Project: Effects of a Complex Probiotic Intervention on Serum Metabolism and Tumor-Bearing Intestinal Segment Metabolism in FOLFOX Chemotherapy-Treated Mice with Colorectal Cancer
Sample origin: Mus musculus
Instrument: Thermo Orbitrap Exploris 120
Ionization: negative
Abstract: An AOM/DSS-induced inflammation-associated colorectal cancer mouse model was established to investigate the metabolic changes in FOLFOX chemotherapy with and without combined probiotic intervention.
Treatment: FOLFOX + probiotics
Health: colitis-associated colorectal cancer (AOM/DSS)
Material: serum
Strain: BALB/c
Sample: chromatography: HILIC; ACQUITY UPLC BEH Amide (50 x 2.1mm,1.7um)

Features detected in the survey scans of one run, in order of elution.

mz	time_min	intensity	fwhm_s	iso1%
867.836	4.55	6.7e4	2	-
851.822	4.55	6.4e4	2	-
878.829	4.55	6.2e4	3	-
236.104	4.55	5.0e4	48	-
801.298	4.55	4.8e4	4	-
178.983	4.55	4.2e4	11	-
889.817	4.55	4.0e4	4	-
181.013	4.55	3.8e4	51	-
125.024	4.55	3.4e4	40	-
246.980	4.55	3.1e4	26	-
119.034	4.55	2.9e4	25	-
88.988	4.56	2.0e6	5	-
89.024	4.56	1.7e6	5	3
133.014	4.56	1.5e6	31	5
673.704	4.56	6.3e5	3	64
859.366	4.56	3.3e5	3	87
787.312	4.56	1.6e5	4	62
96.960	4.56	1.5e5	20	-
247.989	4.56	1.4e5	16	-
239.015	4.56	1.3e5	19	-
88.040	4.56	1.1e5	22	-
448.800	4.56	1.0e5	3	67
236.987	4.56	8.2e4	11	-
330.030	4.56	7.3e4	7	-
121.029	4.56	7.3e4	23	-
398.122	4.56	6.7e4	8	-
101.980	4.56	6.5e4	15	-
355.976	4.56	6.3e4	13	-
356.170	4.56	6.0e4	16	-
859.810	4.56	5.7e4	3	-
143.991	4.56	5.6e4	33	-
320.046	4.56	4.8e4	7	-
968.020	4.56	4.3e4	10	-
115.039	4.56	4.2e4	21	-
817.313	4.56	4.1e4	3	-
142.050	4.56	3.5e4	45	-
203.103	4.56	3.1e4	7	-
189.003	4.56	3.1e4	18	-
381.007	4.56	2.9e4	24	-
277.999	4.57	3.0e5	12	-
796.322	4.57	3.0e5	3	81
881.878	4.57	1.1e5	3	-
425.121	4.57	8.6e4	7	20
1088.775	4.57	7.5e4	20	-
237.949	4.57	7.4e4	24	-
161.008	4.57	6.0e4	21	-
140.011	4.57	5.5e4	10	-
102.056	4.57	5.0e4	29	-
871.019	4.57	4.0e4	9	-
99.008	4.57	3.6e4	24	-
775.833	4.57	3.5e4	4	-
149.046	4.57	3.2e4	43	-
278.999	4.57	3.0e4	10	-
155.065	4.57	2.9e4	44	-
597.598	4.58	2.5e5	3	89
907.892	4.58	2.1e5	3	107
147.029	4.58	1.4e5	30	-
254.014	4.58	1.2e5	23	-
99.656	4.58	1.1e5	3	-
99.712	4.58	8.8e4	3	-
918.883	4.58	6.9e4	3	79
945.889	4.58	5.4e4	3	77
348.041	4.58	5.3e4	8	-
112.040	4.58	4.9e4	23	-
1089.274	4.58	3.4e4	6	-
129.055	4.58	3.3e4	25	-
253.018	4.58	3.0e4	12	-
846.377	4.59	6.8e5	3	88
967.575	4.59	8.6e4	14	-
915.879	4.59	8.5e4	3	80
1088.898	4.59	7.8e4	11	-
865.365	4.59	5.4e4	4	91
447.061	4.59	4.8e4	14	-
424.047	4.59	4.4e4	14	-
90.009	4.59	3.9e4	20	-
870.918	4.59	3.8e4	5	-
373.042	4.59	3.8e4	13	-
968.133	4.59	3.3e4	8	-
284.971	4.59	3.1e4	22	-
804.319	4.60	9.4e5	3	82
154.061	4.60	3.6e5	49	-
145.014	4.60	1.2e5	26	-
874.372	4.60	1.0e5	5	79
967.686	4.60	8.1e4	6	-
1088.524	4.60	7.8e4	6	76
967.464	4.60	5.9e4	4	-
163.024	4.60	5.2e4	20	-
870.618	4.60	3.9e4	11	-
71.013	4.60	3.0e4	21	-
1088.649	4.61	7.5e4	9	-
323.060	4.61	5.4e4	14	-
98.024	4.61	4.9e4	29	-
299.005	4.61	2.9e4	22	-
882.369	4.63	4.1e5	3	81
967.914	4.63	4.5e4	6	-
870.818	4.63	4.4e4	11	-
302.146	4.63	3.9e4	7	-
870.517	4.63	3.2e4	6	-
731.217	4.64	8.1e4	3	64
426.082	4.64	7.1e4	17	-
242.079	4.64	6.7e4	7	-
283.974	4.64	4.9e4	20	-
427.074	4.64	4.2e4	15	-
967.355	4.64	4.2e4	6	-
282.974	4.65	4.0e5	21	-
205.034	4.65	1.1e5	22	-
360.951	4.65	4.6e4	21	-
274.139	4.66	1.2e5	8	16
304.999	4.66	8.7e4	20	-
967.799	4.66	5.8e4	20	-
290.953	4.66	5.1e4	20	-
824.249	4.67	1.0e6	3	75
111.008	4.67	5.4e5	4	-
549.164	4.67	2.2e5	3	73
281.978	4.67	1.0e5	21	-
835.240	4.67	9.5e4	3	80
263.951	4.67	5.6e4	16	-
264.949	4.67	3.8e4	13	-
382.976	4.67	3.3e4	22	-
174.988	4.69	7.0e5	12	5
425.079	4.69	4.9e5	17	-
103.040	4.69	2.3e5	17	-
154.974	4.69	1.0e5	14	-
78.959	4.69	9.7e4	7	-
309.855	4.69	8.1e4	15	-
274.988	4.69	7.5e4	20	-
116.982	4.69	5.5e4	13	-
1089.149	4.69	4.9e4	7	-
426.892	4.69	4.7e4	11	-
171.910	4.69	4.5e4	17	-
271.997	4.69	3.9e4	23	-
313.002	4.69	3.8e4	20	-
177.003	4.69	3.7e4	14	-
281.014	4.69	3.6e4	16	-
243.894	4.69	3.4e4	12	-
378.962	4.69	3.3e4	20	-
75.008	4.69	3.2e4	23	-
262.952	4.70	4.9e5	17	-
611.142	4.70	2.0e5	11	28
87.008	4.70	1.2e5	9	-
368.058	4.70	1.0e5	17	-
118.998	4.70	6.8e4	16	-
282.957	4.70	4.2e4	17	-
554.121	4.70	3.8e4	11	-
350.912	4.70	3.2e4	14	-
788.730	4.70	2.9e4	4	-
340.929	4.71	3.8e5	16	16
228.920	4.71	5.5e4	8	-
84.951	4.71	3.3e4	25	-
960.965	4.72	1.1e5	4	97
78.959	4.72	9.1e4	3	-
310.853	4.72	8.7e4	16	-
444.903	4.72	7.7e4	13	26
305.067	4.72	6.9e4	9	-
390.831	4.72	4.2e4	13	-
293.996	4.74	2.6e5	13	-
371.973	4.74	2.1e5	13	-
312.854	4.74	1.3e5	16	-
311.855	4.74	5.6e4	15	-
388.830	4.74	3.3e4	14	-
190.999	4.74	3.2e4	11	-
384.833	4.74	3.0e4	14	-
372.969	4.75	8.6e5	12	15
415.016	4.75	1.2e5	12	20
234.913	4.75	1.2e5	17	-
450.946	4.75	1.0e5	11	26
178.972	4.75	7.1e4	24	-
308.854	4.75	5.0e4	15	-
276.894	4.75	3.9e4	18	-
138.970	4.75	3.2e4	13	-
387.832	4.75	3.2e4	13	-
294.992	4.76	1.1e6	13	-
306.855	4.76	6.4e4	16	-
384.009	4.76	3.3e4	12	-
254.912	4.76	3.2e4	13	-
298.930	4.77	4.4e4	16	-
155.001	4.79	2.9e5	20	-
87.008	4.79	1.4e5	11	-
337.039	4.79	8.3e4	12	-
418.906	4.79	7.6e4	15	-
216.927	4.79	4.4e4	17	-
314.857	4.79	4.3e4	18	-
209.029	4.79	4.3e4	23	-
312.889	4.79	3.9e4	16	-
216.059	4.79	3.6e4	13	-
314.904	4.79	3.4e4	16	-
414.020	4.79	3.3e4	12	-
111.008	4.80	8.3e5	12	6
96.969	4.80	6.4e5	15	-
116.071	4.80	1.2e5	28	-
78.959	4.80	1.0e5	4	-
252.923	4.80	7.3e4	16	-
213.085	4.80	3.9e4	9	-
236.902	4.80	3.3e4	10	-
967.357	4.80	3.2e4	11	-
174.946	4.81	1.7e5	25	-
385.005	4.81	1.1e5	13	-
295.994	4.81	9.7e4	14	30
116.928	4.81	8.8e4	24	-
270.002	4.81	6.6e4	35	-
194.945	4.81	6.0e4	13	-
221.154	4.81	4.2e4	48	-
1088.402	4.81	3.8e4	9	-
131.082	4.84	3.5e5	13	7
281.239	4.84	4.2e4	27	-
191.037	4.84	3.4e4	13	-
251.040	4.84	3.2e4	10	-
78.959	4.85	7.7e4	6	-
305.047	4.85	4.0e4	25	-
1089.278	4.86	3.4e4	4	-
173.104	4.89	2.8e5	19	-
145.098	4.90	5.7e5	3	-
307.150	4.90	5.2e4	23	-
356.170	4.91	6.0e4	28	-
96.969	4.92	2.9e5	15	-
278.998	4.92	3.6e4	25	-
293.062	4.92	3.0e4	16	-
265.056	4.94	5.2e4	14	-
146.101	4.94	4.1e4	16	-
348.041	4.94	4.0e4	40	-
255.106	4.94	3.8e4	28	-
248.988	4.94	3.7e4	19	-
328.026	4.94	3.0e4	28	-
313.184	4.95	3.8e4	15	-
277.999	4.96	3.8e5	26	-
373.896	4.96	5.4e4	25	-
355.976	4.97	1.2e5	26	-
319.062	4.97	1.0e5	22	-
237.957	4.97	3.9e4	27	-
320.046	4.97	3.5e4	18	-
307.955	4.98	4.1e4	23	-
78.959	5.00	3.9e4	7	-
235.953	5.02	1.8e6	33	-
295.919	5.02	1.2e5	25	-
247.989	5.05	3.6e5	20	-
227.100	5.06	8.2e4	27	-
101.024	5.07	2.3e5	11	-
103.040	5.07	1.9e5	16	-
237.949	5.07	1.3e5	33	-
166.983	5.07	1.1e5	48	-
325.966	5.07	8.7e4	23	18
230.075	5.07	6.0e4	32	-
174.954	5.07	5.1e4	33	-
249.986	5.07	3.2e4	19	-
284.918	5.13	4.1e4	16	-
244.960	5.13	3.8e4	28	-
88.988	5.15	5.7e5	5	-
116.928	5.15	1.2e5	22	-
192.910	5.15	9.1e4	19	-
238.869	5.15	6.2e4	21	-
154.947	5.15	6.0e4	39	-
126.905	5.15	4.2e4	18	-
194.905	5.16	1.8e6	19	-
313.930	5.16	1.3e6	28	-
391.907	5.16	3.1e5	25	22
195.905	5.16	2.8e5	18	9
236.952	5.16	2.2e5	34	-
314.929	5.16	2.2e5	28	-
350.859	5.16	1.6e5	36	24
315.926	5.16	1.3e5	28	-
418.903	5.16	9.7e4	32	22
196.903	5.16	8.6e4	19	-
227.004	5.16	8.3e4	39	-
310.901	5.16	7.6e4	21	25
274.879	5.16	7.5e4	21	-
233.923	5.16	5.1e4	23	-
450.947	5.16	4.8e4	11	30
469.884	5.16	4.4e4	22	43
373.970	5.16	4.3e4	15	-
334.895	5.16	4.0e4	23	-
428.837	5.16	3.3e4	29	37
173.957	5.17	8.1e4	34	15
388.831	5.17	4.3e4	12	-
256.918	5.17	3.8e4	41	-
368.921	5.17	3.1e4	12	-
389.832	5.17	2.9e4	11	-
272.882	5.19	7.3e5	46	-
232.924	5.19	3.1e5	26	-
232.978	5.19	1.1e5	36	-
390.831	5.19	6.3e4	11	-
237.870	5.19	5.8e4	20	-
172.957	5.20	7.3e5	39	-
273.882	5.20	1.7e5	46	-
292.890	5.20	1.2e5	18	-
240.870	5.20	9.4e4	23	-
444.903	5.20	6.2e4	17	-
234.871	5.20	4.9e4	23	-
270.888	5.20	3.8e4	14	-
236.869	5.20	3.7e4	18	-
242.872	5.20	3.6e4	21	-
387.832	5.20	3.6e4	13	-
234.920	5.20	3.5e4	25	-
239.870	5.20	3.3e4	19	-
370.867	5.21	4.2e4	13	30
384.833	5.21	3.2e4	10	-
88.988	5.22	4.6e5	9	-
146.965	5.22	3.9e5	23	-
254.960	5.24	3.4e4	28	-
256.960	5.28	3.1e4	23	-
337.896	5.36	3.3e4	42	-
141.016	5.45	3.7e5	3	-
208.934	5.53	7.5e5	3	-
210.931	5.53	2.9e5	3	-
286.911	5.53	7.9e4	3	-
209.933	5.53	6.2e4	3	-
250.981	5.53	5.1e4	4	-
226.996	5.53	5.0e4	3	-
119.947	5.53	4.5e4	3	-
288.908	5.53	3.4e4	4	-
254.881	5.53	3.2e4	36	-
252.883	5.53	3.0e4	35	-
434.874	5.56	2.9e4	34	-
112.955	5.66	3.2e4	8	-
146.965	5.67	8.1e5	20	-
94.980	5.77	3.0e5	13	-
146.965	5.85	1.4e6	11	-
